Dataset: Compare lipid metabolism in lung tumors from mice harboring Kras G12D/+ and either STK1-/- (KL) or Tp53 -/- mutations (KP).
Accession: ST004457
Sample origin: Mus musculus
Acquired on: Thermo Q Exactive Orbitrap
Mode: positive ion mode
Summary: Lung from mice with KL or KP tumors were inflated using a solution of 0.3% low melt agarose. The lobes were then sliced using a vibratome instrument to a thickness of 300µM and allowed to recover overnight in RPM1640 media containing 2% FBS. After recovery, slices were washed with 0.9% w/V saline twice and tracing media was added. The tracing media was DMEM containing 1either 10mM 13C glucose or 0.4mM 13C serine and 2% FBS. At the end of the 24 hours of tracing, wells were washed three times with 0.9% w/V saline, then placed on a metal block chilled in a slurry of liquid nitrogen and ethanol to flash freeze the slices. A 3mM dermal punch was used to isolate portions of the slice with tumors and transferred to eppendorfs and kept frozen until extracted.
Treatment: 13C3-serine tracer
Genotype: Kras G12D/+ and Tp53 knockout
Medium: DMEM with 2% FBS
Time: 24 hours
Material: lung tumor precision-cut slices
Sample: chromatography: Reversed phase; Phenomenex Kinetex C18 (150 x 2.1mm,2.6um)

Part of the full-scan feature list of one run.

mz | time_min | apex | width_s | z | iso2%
466.389 | 7.94 | 2.0e6 | 6 | 1 | -
379.284 | 7.95 | 1.3e6 | 5 | 1 | -
305.247 | 7.95 | 8.4e5 | 7 | 1 | -
368.315 | 7.97 | 3.0e6 | 12 | 1 | -
540.447 | 7.97 | 9.8e5 | 5 | 1 | 6
633.518 | 7.97 | 6.6e5 | 6 | 1 | -
378.334 | 7.98 | 2.6e6 | 5 | - | -
356.352 | 7.98 | 1.6e6 | 7 | 1 | -
611.536 | 7.99 | 7.2e5 | 6 | 1 | 10
355.339 | 8.00 | 6.3e6 | 4 | 1 | -
506.324 | 8.00 | 7.4e5 | 5 | 1 | -
506.361 | 8.00 | 1.6e6 | 6 | 1 | -
620.409 | 8.01 | 1.3e6 | 5 | 1 | -
508.377 | 8.04 | 2.2e6 | 6 | 1 | 5
546.354 | 8.07 | 2.2e6 | 6 | 1 | 4
684.397 | 8.09 | 7.0e5 | 17 | 1 | 10
659.287 | 8.12 | 1.2e6 | 6 | 1 | 7
561.499 | 8.12 | 8.4e5 | 9 | 1 | 9
595.505 | 8.16 | 2.0e6 | 13 | 1 | 6
504.307 | 8.18 | 1.1e6 | 6 | 1 | 7
622.408 | 8.19 | 1.1e6 | 7 | 1 | 7
597.484 | 8.21 | 8.3e5 | 6 | 1 | -
690.639 | 8.23 | 1.3e6 | 8 | 1 | 11
562.326 | 8.30 | 1.1e6 | 7 | 1 | 8
707.665 | 8.31 | 6.4e6 | 5 | 1 | 12
1047.734 | 8.31 | 1.6e6 | 4 | 1 | 19
733.606 | 8.35 | 7.9e5 | 5 | 1 | 10
598.488 | 8.38 | 6.2e5 | 5 | - | -
504.306 | 8.40 | 4.4e6 | 7 | 1 | 7
985.623 | 8.40 | 1.8e6 | 5 | 1 | 23
963.641 | 8.41 | 5.8e6 | 4 | 1 | 20
680.449 | 8.41 | 1.6e6 | 5 | 1 | 8
611.499 | 8.41 | 1.4e6 | 6 | 1 | 7
504.405 | 8.42 | 8.6e5 | 6 | 1 | 6
523.324 | 8.42 | 1.8e6 | 6 | 1 | 5
526.288 | 8.44 | 7.0e5 | 10 | 1 | 7
683.543 | 8.46 | 8.6e5 | 4 | 1 | 10
550.387 | 8.49 | 2.0e6 | 6 | 1 | 6
716.532 | 8.51 | 9.2e5 | 6 | 1 | 11
721.487 | 8.51 | 7.3e5 | 6 | 1 | 10
543.419 | 8.56 | 2.3e6 | 6 | 1 | 5
678.471 | 8.59 | 1.1e6 | 16 | 1 | 9
603.508 | 8.72 | 8.6e5 | 5 | 1 | 11
563.515 | 8.73 | 1.3e6 | 6 | 1 | 8
527.478 | 8.76 | 1.0e6 | 5 | 1 | 8
530.358 | 8.76 | 1.3e6 | 6 | 1 | 3
565.400 | 8.78 | 3.3e6 | 5 | 1 | 5
508.376 | 8.79 | 6.9e6 | 6 | 1 | -
538.387 | 8.80 | 1.2e6 | 5 | 1 | 5
542.412 | 8.80 | 8.0e5 | 5 | - | -
576.402 | 8.81 | 7.1e5 | 5 | 1 | 7
510.392 | 8.82 | 3.7e6 | 5 | 1 | 4
523.353 | 8.87 | 9.2e5 | 6 | 1 | 4
501.371 | 8.88 | 2.4e6 | 6 | 1 | 6
851.646 | 8.96 | 6.4e5 | 4 | 1 | 28
629.508 | 8.96 | 4.3e6 | 5 | 1 | 8
587.474 | 8.97 | 2.7e6 | 5 | 1 | 9
611.498 | 8.97 | 1.1e6 | 5 | 1 | -
595.503 | 8.97 | 1.1e6 | 6 | 1 | 9
925.521 | 9.10 | 1.2e6 | 5 | 1 | 15
947.503 | 9.10 | 6.7e5 | 5 | 1 | 13
655.585 | 9.14 | 2.2e6 | 4 | 1 | 8
760.515 | 9.17 | 1.1e6 | 4 | 1 | 11
755.559 | 9.18 | 1.5e6 | 5 | 1 | 11
738.532 | 9.19 | 9.4e5 | 5 | 1 | 10
1123.851 | 9.22 | 6.4e5 | 4 | 1 | 29
532.435 | 9.25 | 8.6e5 | 6 | 1 | 7
601.491 | 9.26 | 2.0e6 | 6 | 1 | -
552.401 | 9.26 | 1.7e6 | 6 | 1 | 7
635.496 | 9.28 | 8.4e5 | 5 | 1 | 8
595.504 | 9.29 | 7.4e5 | 7 | 1 | -
790.559 | 9.30 | 1.0e6 | 33 | - | -
948.330 | 9.32 | 1.6e6 | 5 | 1 | 13
862.625 | 9.32 | 9.2e5 | 6 | 1 | 22
657.235 | 9.38 | 2.4e6 | 6 | 1 | 7
905.478 | 9.39 | 1.2e6 | 6 | 2 | -
578.418 | 9.39 | 8.8e5 | 6 | 1 | 6
628.433 | 9.39 | 8.7e5 | 5 | 1 | 8
927.459 | 9.39 | 8.0e5 | 6 | 2 | -
1153.721 | 9.39 | 7.1e5 | 5 | 1 | 30
598.431 | 9.41 | 7.4e5 | 5 | 1 | 5
695.630 | 9.43 | 1.4e6 | 5 | 1 | 11
775.617 | 9.44 | 9.2e5 | 20 | 1 | -
772.548 | 9.48 | 8.6e5 | 6 | 1 | -
595.504 | 9.51 | 2.1e6 | 5 | 1 | 7
635.497 | 9.51 | 1.0e6 | 5 | 1 | 8
753.635 | 9.51 | 1.2e6 | 19 | 1 | 15
508.436 | 9.52 | 7.1e6 | 6 | 1 | 6
925.520 | 9.61 | 1.4e6 | 5 | 1 | -
947.502 | 9.61 | 6.3e5 | 5 | 1 | -
604.434 | 9.67 | 2.1e6 | 6 | 1 | 6
744.517 | 9.70 | 8.6e5 | 6 | 1 | -
671.645 | 9.73 | 3.7e6 | 4 | 1 | 12
748.548 | 9.77 | 4.0e6 | 5 | 1 | -
803.543 | 9.82 | 1.4e6 | 4 | 1 | 14
606.476 | 9.83 | 2.6e6 | 5 | 1 | 5
928.735 | 9.91 | 7.7e5 | 52 | - | -
576.465 | 9.99 | 6.9e5 | 9 | 1 | -
927.534 | 9.99 | 1.5e6 | 6 | 1 | 16
606.448 | 10.01 | 1.0e6 | 6 | 1 | -
854.939 | 10.02 | 8.7e5 | 5 | 2 | -
512.196 | 10.03 | 4.1e6 | 6 | 1 | 5
832.958 | 10.03 | 3.9e6 | 5 | 2 | -
1686.891 | 10.03 | 1.2e6 | 5 | 1 | 47
827.707 | 10.03 | 8.1e5 | 4 | 1 | 20
843.948 | 10.03 | 6.8e5 | 5 | 2 | -
1153.719 | 10.04 | 2.3e6 | 6 | 1 | 23
860.313 | 10.04 | 2.2e6 | 5 | 1 | 11
1664.909 | 10.04 | 9.0e5 | 6 | 1 | 44
759.929 | 10.08 | 2.9e6 | 6 | 2 | -
772.547 | 10.08 | 2.2e6 | 6 | 1 | -
746.532 | 10.08 | 8.1e5 | 25 | - | -
862.624 | 10.09 | 4.6e6 | 6 | 1 | 19
1518.851 | 10.09 | 1.6e6 | 5 | 1 | 43
722.532 | 10.09 | 1.6e6 | 5 | 1 | 9
844.613 | 10.09 | 6.3e5 | 7 | 1 | 25
1540.833 | 10.10 | 1.8e6 | 6 | 1 | 45
1065.703 | 10.10 | 1.5e6 | 5 | 1 | 30
580.433 | 10.12 | 3.2e6 | 5 | 1 | 7
774.564 | 10.12 | 1.6e6 | 10 | 1 | 11
725.676 | 10.12 | 8.5e5 | 5 | 1 | 14
781.911 | 10.12 | 7.2e5 | 5 | 2 | -
747.658 | 10.12 | 7.4e5 | 6 | 1 | 13
715.451 | 10.13 | 6.7e5 | 7 | 1 | -
521.456 | 10.14 | 2.5e6 | 7 | 1 | 6
710.496 | 10.14 | 6.6e5 | 7 | 1 | 20
694.501 | 10.16 | 5.3e6 | 6 | 1 | 8
645.626 | 10.17 | 6.8e5 | 4 | 1 | -
761.638 | 10.17 | 6.5e5 | 8 | 1 | -
571.396 | 10.18 | 1.2e6 | 5 | 1 | 8
538.386 | 10.18 | 1.0e6 | 6 | 1 | -
739.656 | 10.18 | 7.2e5 | 10 | 1 | 14
1378.781 | 10.18 | 6.7e5 | 5 | 1 | 35
566.441 | 10.19 | 1.4e6 | 5 | 1 | -
1356.799 | 10.19 | 8.4e5 | 5 | 1 | 35
749.542 | 10.19 | 8.7e5 | 6 | 1 | -
884.806 | 10.20 | 1.6e6 | 37 | 1 | 21
930.847 | 10.20 | 1.1e6 | 34 | 1 | 33
952.832 | 10.20 | 7.1e5 | 37 | 1 | 40
848.527 | 10.20 | 6.7e5 | 5 | 1 | -
824.527 | 10.20 | 6.2e5 | 7 | 1 | -
606.448 | 10.21 | 7.4e6 | 6 | 1 | 7
971.779 | 10.21 | 2.7e6 | 11 | 1 | 22
848.751 | 10.21 | 2.0e6 | 15 | - | -
571.471 | 10.21 | 1.3e6 | 5 | 1 | -
873.764 | 10.21 | 1.2e6 | 49 | 1 | -
923.780 | 10.22 | 6.2e6 | 40 | 1 | 18
920.770 | 10.22 | 3.7e6 | 39 | 1 | 27
894.753 | 10.22 | 3.1e6 | 17 | 1 | 22
897.763 | 10.22 | 2.9e6 | 15 | 1 | -
968.769 | 10.22 | 1.9e6 | 11 | 1 | 34
845.741 | 10.22 | 1.5e6 | 14 | - | -
1169.714 | 10.22 | 1.4e6 | 5 | 1 | 34
870.754 | 10.22 | 1.2e6 | 47 | 1 | 25
902.816 | 10.22 | 9.4e5 | 43 | 1 | 31
821.741 | 10.22 | 8.8e5 | 22 | 1 | -
735.623 | 10.22 | 8.6e5 | 6 | 1 | -
775.490 | 10.22 | 8.0e5 | 6 | 1 | -
905.826 | 10.22 | 6.7e5 | 36 | - | -
1191.696 | 10.22 | 6.6e5 | 4 | 1 | 29
649.659 | 10.23 | 5.4e6 | 3 | 1 | 10
737.639 | 10.23 | 2.3e6 | 7 | 1 | -
651.495 | 10.23 | 2.0e6 | 4 | 1 | 10
928.832 | 10.23 | 1.4e6 | 36 | 1 | -
824.751 | 10.23 | 1.1e6 | 22 | - | -
646.539 | 10.24 | 3.2e6 | 4 | 1 | 9
722.532 | 10.24 | 1.9e6 | 5 | 1 | 10
1153.718 | 10.25 | 1.5e6 | 5 | 1 | 31
1156.737 | 10.25 | 1.1e6 | 5 | 1 | 25
718.500 | 10.25 | 6.3e5 | 5 | 1 | -
564.401 | 10.26 | 9.9e5 | 5 | 1 | -
759.620 | 10.26 | 3.1e6 | 5 | 1 | -
632.463 | 10.26 | 1.5e6 | 6 | 1 | 11
757.605 | 10.26 | 8.9e5 | 7 | 1 | -
674.477 | 10.27 | 7.5e5 | 7 | 1 | -
743.625 | 10.28 | 8.7e5 | 9 | 1 | -
741.466 | 10.30 | 8.3e5 | 7 | 1 | -
547.471 | 10.32 | 6.1e6 | 8 | 1 | 8
719.485 | 10.32 | 1.4e6 | 8 | 1 | -
736.511 | 10.33 | 2.0e6 | 7 | 1 | -
800.531 | 10.33 | 8.7e5 | 6 | - | -
817.559 | 10.33 | 8.2e5 | 5 | - | -
867.516 | 10.33 | 5.0e6 | 6 | 1 | 18
889.497 | 10.33 | 3.6e6 | 6 | 1 | 20
796.547 | 10.33 | 9.9e5 | 6 | 1 | -
536.467 | 10.34 | 7.0e6 | 6 | 1 | 8
831.495 | 10.34 | 3.8e6 | 5 | 1 | 15
898.543 | 10.36 | 8.5e5 | 6 | 1 | -
860.542 | 10.37 | 4.3e6 | 5 | 1 | 17
843.517 | 10.37 | 2.2e6 | 5 | 1 | -
807.495 | 10.37 | 1.5e6 | 5 | 1 | 17
865.498 | 10.37 | 1.4e6 | 6 | 1 | -
752.506 | 10.37 | 1.1e6 | 7 | - | -
723.660 | 10.37 | 8.6e5 | 17 | - | -
825.505 | 10.38 | 4.6e6 | 6 | 1 | 16
850.542 | 10.38 | 1.7e6 | 9 | 1 | -
783.563 | 10.38 | 1.3e6 | 5 | 1 | 16
833.516 | 10.38 | 1.3e6 | 13 | 1 | -
590.480 | 10.38 | 1.0e6 | 6 | 1 | -
585.240 | 10.38 | 8.4e5 | 4 | 1 | -
